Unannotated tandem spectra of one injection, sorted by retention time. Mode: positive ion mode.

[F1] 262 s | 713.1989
m/z,rel. int.
399.0738,1.000
400.0825,0.341
417.0839,0.216
337.1063,0.196
160.9920,0.124
371.0791,0.121
249.0470,0.102
711.3409,0.099
267.0576,0.089
338.1077,0.088
134.9086,0.085
389.0960,0.084
149.0587,0.081
546.5376,0.081
242.1480,0.079
692.3322,0.079
436.1796,0.074
111.0222,0.071

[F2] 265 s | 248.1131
m/z,rel. int.
248.1097,1.000
178.0691,0.390
163.0458,0.161
168.0537,0.137
152.0520,0.126
230.1024,0.126
109.1056,0.108
153.0760,0.103
149.0716,0.096
187.1140,0.087
180.0624,0.085
148.0237,0.082
192.0878,0.082
206.0500,0.082
156.8890,0.080
164.0503,0.080
123.0301,0.077
153.0563,0.077

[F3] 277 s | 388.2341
m/z,rel. int.
388.2303,1.000
374.2117,0.657
100.0747,0.602
178.0715,0.592
358.1849,0.567
359.1881,0.473
105.0691,0.413
143.0777,0.408
340.1721,0.408
372.1967,0.383
152.0485,0.373
208.0776,0.368
164.0537,0.343
189.0724,0.343
152.0706,0.333
180.0824,0.318
356.2060,0.313
188.1554,0.293

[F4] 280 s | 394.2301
m/z,rel. int.
392.2230,1.000
374.2158,0.979
342.1865,0.335
324.1779,0.310
152.0542,0.235
375.2167,0.175
208.0810,0.134
154.0645,0.113
105.0701,0.107
376.2169,0.103
344.1849,0.098
220.0782,0.097
153.0603,0.090
272.1456,0.086
360.2030,0.086
166.0693,0.085
254.1003,0.082
356.2025,0.081

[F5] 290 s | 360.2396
m/z,rel. int.
360.2353,1.000
152.0505,0.099
288.9402,0.089
90.9834,0.085
140.0506,0.085
157.0812,0.085
269.0738,0.080
301.1161,0.079
271.2065,0.077
120.0832,0.074
193.0795,0.074
149.0232,0.071
195.0285,0.071
159.1102,0.070
250.0847,0.068
327.0779,0.068
118.0743,0.067
192.0797,0.067

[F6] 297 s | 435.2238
m/z,rel. int.
404.2281,1.000
372.1970,0.394
178.0687,0.309
405.2294,0.283
386.2159,0.206
354.1863,0.199
236.0736,0.167
166.0661,0.160
286.1616,0.158
274.1259,0.146
308.1301,0.141
152.0494,0.124
370.2227,0.123
192.0848,0.122
208.0811,0.122
234.0904,0.122
168.0468,0.120
238.0896,0.117

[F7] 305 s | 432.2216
m/z,rel. int.
432.2192,1.000
166.0668,0.273
414.2075,0.224
405.2139,0.165
152.0509,0.140
169.0570,0.140
320.1321,0.130
201.1514,0.128
392.1798,0.120
333.1488,0.118
114.0924,0.116
138.1034,0.116
372.1893,0.114
422.7099,0.114
374.0630,0.110
97.0909,0.108
145.1060,0.106
366.2671,0.102

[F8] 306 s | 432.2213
m/z,rel. int.
432.2180,1.000
415.2126,0.201
414.2050,0.182
429.2232,0.179
398.2269,0.133
381.1988,0.126
143.0867,0.117
401.9556,0.115
252.1030,0.113
174.0945,0.102
227.1417,0.102
357.1530,0.102
193.0629,0.098
163.0027,0.096
249.0817,0.096
316.1246,0.096
386.2419,0.096
168.0481,0.094

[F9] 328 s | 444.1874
m/z,rel. int.
365.1382,1.000
366.1384,0.318
444.1850,0.207
442.1654,0.151
441.2289,0.131
220.0468,0.119
302.0746,0.119
367.1438,0.107
161.1301,0.102
163.0766,0.100
390.2271,0.100
210.0572,0.096
233.1768,0.093
302.1249,0.093
434.2111,0.093
442.2082,0.089
322.1290,0.088
435.2368,0.088

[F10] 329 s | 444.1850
m/z,rel. int.
365.1366,1.000
366.1446,0.431
444.1848,0.246
302.0829,0.110
442.1875,0.094
442.2229,0.094
120.0307,0.089
163.0814,0.089
234.0958,0.085
251.0958,0.085
412.2188,0.081
296.1462,0.079
436.7533,0.079
188.0626,0.078
295.2871,0.078
243.1090,0.075
342.2369,0.075
364.1752,0.074

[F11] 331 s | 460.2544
m/z,rel. int.
460.2494,1.000
458.2035,0.071
350.2419,0.044
282.1782,0.039
188.1042,0.036
366.2426,0.036
299.2186,0.035
365.1318,0.032
411.6926,0.029
458.2207,0.028
168.0473,0.027
400.2204,0.025
152.0260,0.023
306.0912,0.022
388.1846,0.022
169.0556,0.021
158.0794,0.020
318.3390,0.020

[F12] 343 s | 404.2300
m/z,rel. int.
404.2241,1.000
386.2135,0.324
354.1862,0.184
299.1982,0.177
306.1480,0.164
168.0466,0.158
303.1864,0.158
390.2433,0.158
268.1091,0.157
338.1814,0.148
273.1338,0.146
344.2243,0.137
343.2197,0.135
372.2407,0.133
201.0922,0.131
260.1066,0.131
302.1532,0.131
388.2171,0.117

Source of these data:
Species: Cyanobacteria
MS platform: maXis
Preparation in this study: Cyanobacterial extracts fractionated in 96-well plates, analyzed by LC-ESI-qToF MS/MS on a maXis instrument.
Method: LC-ESI-qToF MS/MS, maXis
Title: Cyanobacteria
Accession: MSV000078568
